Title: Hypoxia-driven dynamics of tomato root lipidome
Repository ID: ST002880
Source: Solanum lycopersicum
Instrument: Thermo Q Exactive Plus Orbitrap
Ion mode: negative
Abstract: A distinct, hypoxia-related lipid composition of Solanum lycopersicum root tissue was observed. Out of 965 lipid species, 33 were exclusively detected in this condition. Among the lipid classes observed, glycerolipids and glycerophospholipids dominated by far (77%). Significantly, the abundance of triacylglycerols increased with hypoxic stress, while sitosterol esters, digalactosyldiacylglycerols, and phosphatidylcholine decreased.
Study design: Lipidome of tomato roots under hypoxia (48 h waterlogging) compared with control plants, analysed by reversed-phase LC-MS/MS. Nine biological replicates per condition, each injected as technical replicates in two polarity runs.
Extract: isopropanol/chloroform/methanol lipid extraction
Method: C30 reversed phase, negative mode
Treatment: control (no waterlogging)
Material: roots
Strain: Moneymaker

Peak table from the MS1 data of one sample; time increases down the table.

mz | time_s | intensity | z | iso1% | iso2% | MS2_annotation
577.4990 | 1186 | 5.0e6 | 1 | 46 | 10 |
113.9249 | 1194 | 1.1e6 | - | - | - |
941.6962 | 1195 | 1.9e6 | 1 | 60 | 23 |
987.7020 | 1195 | 9.9e5 | 1 | 64 | 28 |
134.8937 | 1208 | 8.9e5 | - | - | - |
796.5864 | 1210 | 1.1e6 | 1 | 56 | 15 | PE 40:3, C45H84NO8P [M-H]-
325.0588 | 1227 | 5.3e6 | 1 | 17 | 9 |
212.9103 | 1227 | 3.5e6 | - | - | - |
784.5864 | 1227 | 3.1e6 | 1 | 52 | 13 | PE 39:2, C44H84NO8P [M-H]-
133.9223 | 1227 | 1.1e6 | - | - | - |
115.9193 | 1229 | 2.5e7 | - | - | - |
116.9196 | 1229 | 2.9e6 | - | - | - |
134.8934 | 1229 | 1.4e6 | - | - | - |
113.9249 | 1229 | 1.3e6 | - | - | - |
682.5993 | 1231 | 4.3e6 | 1 | 45 | 10 |
888.6784 | 1231 | 2.4e6 | 1 | 55 | 14 | C49H94NO12-
116.9271 | 1232 | 1.6e7 | 1 | 0 | - |
144.9223 | 1232 | 1.4e7 | 1 | 1 | 1 |
132.9222 | 1232 | 8.3e6 | - | - | - |
117.9273 | 1232 | 1.9e6 | - | - | - |
145.9225 | 1232 | 1.6e6 | 1 | 12 | - |
796.5767 | 1232 | 1.1e6 | 1 | 59 | 23 |
750.5867 | 1232 | 9.8e5 | 1 | 46 | 13 |
158.9744 | 1234 | 2.3e7 | - | - | - |
100.9322 | 1234 | 6.7e6 | - | - | - |
101.9323 | 1234 | 9.1e5 | - | - | - |
113.9249 | 1237 | 1.2e6 | - | - | - |
811.5457 | 1239 | 1.3e6 | 1 | 59 | 18 |
685.5627 | 1253 | 5.4e6 | 1 | 43 | 11 |
886.6546 | 1259 | 1.5e6 | 1 | 57 | 17 | PC 40:2, C48H92NO8P [M+HCOO]-
112.9842 | 1266 | 3.1e7 | 1 | 2 | - |
113.9249 | 1275 | 1.0e6 | - | - | - |
258.9008 | 1283 | 1.3e6 | - | - | - |
798.6021 | 1295 | 5.1e6 | 1 | 51 | 13 | PE 40:2, C45H86NO8P [M-H]-
696.6152 | 1303 | 1.1e6 | 1 | 42 | 12 |
100.9322 | 1307 | 4.6e6 | - | - | - |
113.9249 | 1307 | 8.9e5 | - | - | - |
726.6257 | 1319 | 1.6e6 | 1 | 49 | 12 | C43H84NO7-
258.9008 | 1343 | 1.1e6 | - | - | - |
824.6177 | 1346 | 2.3e6 | 1 | 48 | 15 | PE 42:3, C47H88NO8P [M-H]-
812.6178 | 1362 | 3.4e6 | 1 | 51 | 15 | PE 41:2, C46H88NO8P [M-H]-
100.9322 | 1367 | 4.7e6 | - | - | - |
158.9744 | 1369 | 2.0e7 | - | - | - |
113.9249 | 1369 | 8.9e5 | - | - | - |
778.6181 | 1372 | 1.7e6 | 1 | 49 | 14 |
824.6081 | 1372 | 1.5e6 | 1 | 59 | 19 |
710.6307 | 1373 | 7.5e6 | 1 | 46 | 12 | C43H84NO6-
728.6415 | 1378 | 2.2e6 | 1 | 47 | 13 | C43H86NO7-
134.8934 | 1381 | 9.7e5 | - | - | - |
713.5941 | 1385 | 5.1e6 | 1 | 49 | 13 |
914.6860 | 1391 | 2.0e6 | 1 | 53 | 19 | PC 42:2, C50H96NO8P [M+HCOO]-
113.9249 | 1404 | 9.7e5 | - | - | - |
100.9322 | 1405 | 4.8e6 | - | - | - |
369.2184 | 1407 | 2.6e6 | 1 | 25 | 5 | C22H29N2O3-
339.2330 | 1407 | 2.1e6 | 1 | 25 | 3 |
258.9008 | 1407 | 9.8e5 | - | - | - |
857.6514 | 1418 | 2.8e6 | 1 | 57 | 17 |
831.6361 | 1422 | 9.6e5 | 1 | 56 | 17 |
633.5619 | 1425 | 1.1e6 | 1 | 49 | 12 |
826.6334 | 1426 | 8.0e6 | 1 | 51 | 14 | PE 42:2, C47H90NO8P [M-H]-
712.6466 | 1430 | 2.2e6 | 1 | 49 | 12 | C43H86NO6-
666.6048 | 1430 | 1.1e6 | 1 | 47 | 10 | C41H80NO5-
724.6466 | 1437 | 2.9e6 | 1 | 45 | 13 | C44H86NO6-
117.9273 | 1438 | 1.4e6 | 1 | 8 | - |
156.9800 | 1438 | 9.0e5 | - | - | - |
149.9358 | 1440 | 1.1e6 | - | - | - |
158.9745 | 1442 | 1.7e7 | - | - | - |
159.9746 | 1442 | 2.0e6 | - | - | - |
145.9225 | 1442 | 1.1e6 | 1 | 10 | - |
116.9272 | 1443 | 1.2e7 | - | - | - |
144.9223 | 1443 | 9.3e6 | - | - | - |
100.9322 | 1443 | 4.5e6 | - | - | - |
369.2184 | 1443 | 3.5e6 | 1 | 24 | - | C22H29N2O3-
212.9104 | 1443 | 2.8e6 | - | - | - |
117.9350 | 1443 | 1.4e6 | - | - | - |
115.9194 | 1445 | 1.7e7 | - | - | - |
132.9222 | 1445 | 6.0e6 | 1 | 0 | - |
116.9196 | 1445 | 2.0e6 | 1 | 9 | 21 |
754.6571 | 1448 | 1.2e6 | 1 | 47 | 16 | C45H88NO7-
928.7017 | 1448 | 9.4e5 | 1 | 58 | 19 | PC 43:2, C51H98NO8P [M+HCOO]-
871.6672 | 1451 | 1.6e6 | 1 | 59 | 18 |
710.6309 | 1453 | 1.2e6 | 1 | 44 | 11 |
857.6516 | 1459 | 1.8e6 | 1 | 61 | 17 |
845.6516 | 1460 | 1.2e6 | 1 | 58 | 21 |
144.9223 | 1465 | 8.1e6 | - | - | - |
132.9222 | 1465 | 5.1e6 | - | - | - |
116.9196 | 1465 | 1.8e6 | 1 | 8 | 21 |
852.6490 | 1465 | 1.5e6 | 1 | 54 | 15 | PE 44:3, C49H92NO8P [M-H]-
117.9350 | 1465 | 1.2e6 | - | - | - |
115.9194 | 1467 | 1.5e7 | 1 | 0 | 9 |
100.9322 | 1467 | 3.6e6 | - | - | - |
116.9272 | 1468 | 1.1e7 | - | - | - |
145.9225 | 1470 | 8.9e5 | - | - | - |
710.6309 | 1473 | 1.6e6 | 1 | 45 | 13 |
840.6489 | 1475 | 7.4e6 | 1 | 53 | 16 | PE 43:2, C48H92NO8P [M-H]-
871.6673 | 1478 | 2.5e6 | 1 | 60 | 21 |
212.9104 | 1480 | 2.3e6 | - | - | - |
134.8934 | 1480 | 1.2e6 | - | - | - |
738.6624 | 1486 | 1.0e6 | 1 | 44 | 15 | C45H88NO6-
859.6672 | 1489 | 3.5e6 | 1 | 59 | 17 |
942.7173 | 1494 | 1.1e6 | 1 | 64 | 21 | PC 44:2, C52H100NO8P [M+HCOO]-
100.9322 | 1496 | 3.6e6 | - | - | - |
885.6831 | 1496 | 1.8e6 | 1 | 59 | 16 |
100.9322 | 1501 | 3.5e6 | - | - | - |
212.9104 | 1501 | 3.3e6 | - | - | - |
222.8778 | 1501 | 1.2e6 | - | - | - |
248.9604 | 1501 | 9.2e5 | 1 | 3 | - |
134.8935 | 1507 | 1.9e6 | - | - | - |
885.6831 | 1514 | 1.9e6 | 1 | 61 | 18 |
873.6831 | 1514 | 1.0e6 | 1 | 63 | 16 |
854.6649 | 1515 | 4.5e6 | 1 | 53 | 15 | PE 44:2, C49H94NO8P [M-H]-
112.9842 | 1518 | 2.5e7 | - | - | - |
117.9350 | 1518 | 1.4e6 | - | - | - |
116.9272 | 1520 | 1.2e7 | - | - | - |
144.9223 | 1520 | 8.7e6 | - | - | - |
132.9222 | 1520 | 5.1e6 | - | - | - |
100.9322 | 1520 | 3.7e6 | - | - | - |
145.9225 | 1520 | 1.1e6 | 1 | 9 | - |
115.9194 | 1522 | 1.5e7 | 1 | 1 | 9 |
212.9104 | 1522 | 3.1e6 | - | - | - |
740.6780 | 1522 | 1.0e6 | 1 | 49 | - | C45H90NO6-
928.7256 | 1522 | 9.1e5 | 1 | 61 | 26 |
694.6360 | 1523 | 7.6e6 | 1 | 49 | 12 | C43H84NO5-
116.9196 | 1523 | 1.8e6 | - | - | - |
118.9229 | 1523 | 9.6e5 | - | - | - |
248.9604 | 1531 | 1.4e6 | 1 | 5 | - |
885.6830 | 1536 | 1.5e6 | 1 | 62 | 20 |
738.6622 | 1536 | 1.1e6 | 1 | 53 | - | C45H88NO6-
134.8934 | 1541 | 2.9e6 | - | - | - |
118.9230 | 1541 | 1.3e6 | - | - | - |
134.8938 | 1549 | 1.3e6 | - | - | - |
248.9604 | 1552 | 1.6e6 | - | - | - |
957.7435 | 1554 | 1.5e6 | 1 | 60 | 22 |
887.6987 | 1559 | 4.1e6 | 1 | 59 | 19 |
248.9604 | 1564 | 2.1e6 | 1 | 4 | - |
134.8934 | 1570 | 2.6e6 | - | - | - |
112.9842 | 1577 | 2.5e7 | - | - | - |
134.8935 | 1578 | 1.9e6 | - | - | - |
913.7144 | 1578 | 1.4e6 | 1 | 60 | 20 |
722.6675 | 1586 | 9.4e5 | 1 | 52 | - | C45H88NO5-
248.9604 | 1590 | 5.8e6 | 1 | 5 | - |
112.9842 | 1593 | 2.3e7 | - | - | - |
985.7750 | 1593 | 1.1e6 | 1 | 66 | 24 |
118.9229 | 1593 | 9.0e5 | - | - | - |
134.8934 | 1594 | 2.6e6 | - | - | - |
325.0589 | 1601 | 4.4e6 | - | - | - |
100.9322 | 1604 | 2.5e6 | - | - | - |
222.8778 | 1606 | 2.1e6 | 1 | 2 | - |
220.8771 | 1606 | 1.4e6 | - | - | - |
219.8782 | 1606 | 1.3e6 | - | - | - |
216.8792 | 1606 | 1.2e6 | - | - | - |
190.8876 | 1606 | 8.9e5 | - | - | - |
915.7302 | 1612 | 1.4e6 | 1 | 58 | 18 |
134.8935 | 1617 | 1.5e6 | - | - | - |
941.7455 | 1628 | 1.7e6 | 1 | 68 | 21 |
112.9842 | 1636 | 2.7e7 | 1 | 2 | - |
941.7455 | 1641 | 9.5e5 | 1 | 66 | 24 |
115.9194 | 1667 | 5.3e6 | - | - | - |
969.7769 | 1669 | 2.1e6 | 1 | 64 | 24 |
112.9842 | 1674 | 2.6e7 | - | - | - |
239.0596 | 1682 | 1.1e6 | - | - | - |
923.7927 | 1682 | 1.1e6 | 1 | 59 | - |
971.7926 | 1691 | 1.0e6 | 1 | 62 | 23 |
226.9782 | 1700 | 2.0e6 | - | - | - |
115.9194 | 1709 | 3.8e6 | - | - | - |
951.8237 | 1709 | 2.3e6 | 1 | 67 | 22 |
239.0595 | 1709 | 9.2e5 | - | - | - |
196.8783 | 1709 | 8.8e5 | - | - | - |
116.9272 | 1734 | 2.9e6 | - | - | - |
170.8324 | 1734 | 1.4e6 | - | - | - |
168.8353 | 1734 | 9.2e5 | - | - | - |
248.9603 | 1737 | 1.9e7 | 1 | 5 | - |
115.9194 | 1745 | 2.1e6 | - | - | - |
197.9626 | 1750 | 2.4e6 | 1 | 3 | - |
116.9272 | 1776 | 1.7e6 | - | - | - |
212.8492 | 1784 | 1.6e6 | - | - | - |
209.8494 | 1784 | 1.1e6 | - | - | - |
210.8485 | 1784 | 1.1e6 | - | - | - |
206.8503 | 1784 | 1.0e6 | - | - | - |
180.9723 | 1824 | 1.8e6 | - | - | - |
170.8324 | 1824 | 1.4e6 | 1 | 7 | 50 |
197.8074 | 1834 | 5.1e6 | - | - | - |
195.8104 | 1834 | 4.1e6 | - | - | - |
179.8397 | 1839 | 3.0e6 | - | - | - |
181.8368 | 1839 | 2.9e6 | 1 | 2 | 31 |
180.9723 | 1839 | 2.2e6 | 1 | 3 | - |
170.8324 | 1839 | 1.3e6 | - | - | - |
222.8779 | 1839 | 1.1e6 | - | - | - |
199.8045 | 1850 | 2.5e6 | - | - | - |
551.1991 | 1855 | 2.3e6 | 1 | 29 | 5 |
180.9723 | 1855 | 2.1e6 | - | - | - |
325.0590 | 1884 | 1.9e6 | - | - | - |
369.2185 | 1902 | 9.9e6 | 1 | 24 | 4 | C22H29N2O3-
116.9272 | 1913 | 1.3e6 | - | - | - |
116.9272 | 1931 | 1.4e6 | - | - | - |
339.2331 | 1967 | 5.4e6 | - | - | - |
115.9194 | 1967 | 1.6e6 | - | - | - |
116.9272 | 1967 | 1.5e6 | - | - | - |
383.2595 | 1969 | 1.3e6 | - | - | - | C25H35O3-
340.2365 | 1978 | 1.4e6 | - | - | - |
116.9272 | 1988 | 1.4e6 | - | - | - |
116.9272 | 2006 | 1.3e6 | - | - | - |
116.9272 | 2017 | 1.3e6 | - | - | - |
116.9272 | 2038 | 1.3e6 | - | - | - |
158.9745 | 2048 | 1.5e6 | - | - | - |
116.9272 | 2048 | 1.3e6 | - | - | - |
113.9876 | 2071 | 9.7e5 | - | - | - |
116.9272 | 2081 | 1.3e6 | - | - | - |
113.9875 | 2111 | 1.0e6 | - | - | - |
116.9272 | 2121 | 1.3e6 | - | - | - |
116.9272 | 2129 | 1.3e6 | - | - | - |
116.9272 | 2201 | 1.3e6 | - | - | - |
116.9272 | 2218 | 1.3e6 | - | - | - |
116.9272 | 2262 | 1.3e6 | - | - | - |
116.9272 | 2269 | 1.3e6 | - | - | - |
112.9842 | 2272 | 4.6e7 | 1 | 2 | - |
226.9782 | 2272 | 2.7e6 | - | - | - |
437.2059 | 2272 | 9.7e5 | 1 | 26 | - |
551.1989 | 2300 | 2.2e6 | - | - | - |
113.9876 | 2300 | 1.0e6 | - | - | - |
231.9314 | 2301 | 1.4e6 | 1 | 2 | 61 |
236.9300 | 2303 | 1.1e6 | 1 | 6 | - |
180.9722 | 2304 | 2.3e6 | - | - | - |
316.9480 | 2304 | 1.1e6 | - | - | - |
128.9583 | 2304 | 1.0e6 | - | - | - |
113.9249 | 2308 | 1.5e6 | - | - | - |
114.9327 | 2308 | 1.2e6 | - | - | - |
116.9272 | 2309 | 2.6e7 | 1 | 0 | 6 |
160.9174 | 2309 | 1.2e6 | - | - | - |
222.8778 | 2311 | 2.1e6 | - | - | - |
220.8771 | 2311 | 1.5e6 | - | - | - |
216.8792 | 2311 | 1.2e6 | - | - | - |
100.9246 | 2311 | 9.1e5 | - | - | - |
115.9194 | 2312 | 3.1e7 | 1 | 0 | 3 |
144.9223 | 2312 | 2.0e7 | - | - | - |
100.9322 | 2312 | 7.8e6 | - | - | - |
219.8782 | 2312 | 1.2e6 | 1 | 4 | 60 |
133.9224 | 2312 | 1.2e6 | - | - | - |
101.9323 | 2312 | 9.8e5 | - | - | - |
336.8557 | 2312 | 9.1e5 | 1 | 17 | 41 |
134.8934 | 2317 | 9.7e5 | - | - | - |
113.9249 | 2319 | 1.5e6 | - | - | - |
118.9229 | 2333 | 1.4e6 | - | - | - |
133.9224 | 2354 | 8.8e5 | - | - | - |
133.9224 | 2360 | 8.9e5 | - | - | - |
133.9224 | 2376 | 9.5e5 | - | - | - |
100.9322 | 2379 | 6.3e6 | - | - | - |
113.9249 | 2390 | 1.3e6 | - | - | - |
133.9224 | 2392 | 9.7e5 | - | - | - |
100.9322 | 2395 | 6.2e6 | - | - | - |
133.9224 | 2403 | 9.3e5 | - | - | - |
116.9272 | 2420 | 1.4e7 | - | - | - |
100.9322 | 2425 | 6.3e6 | - | - | - |
133.9224 | 2425 | 9.3e5 | - | - | - |
113.9249 | 2427 | 1.4e6 | - | - | - |
118.9229 | 2431 | 1.4e6 | - | - | - |
113.9249 | 2433 | 1.2e6 | - | - | - |
133.9224 | 2435 | 9.2e5 | - | - | - |
144.9223 | 2441 | 1.7e7 | - | - | - |
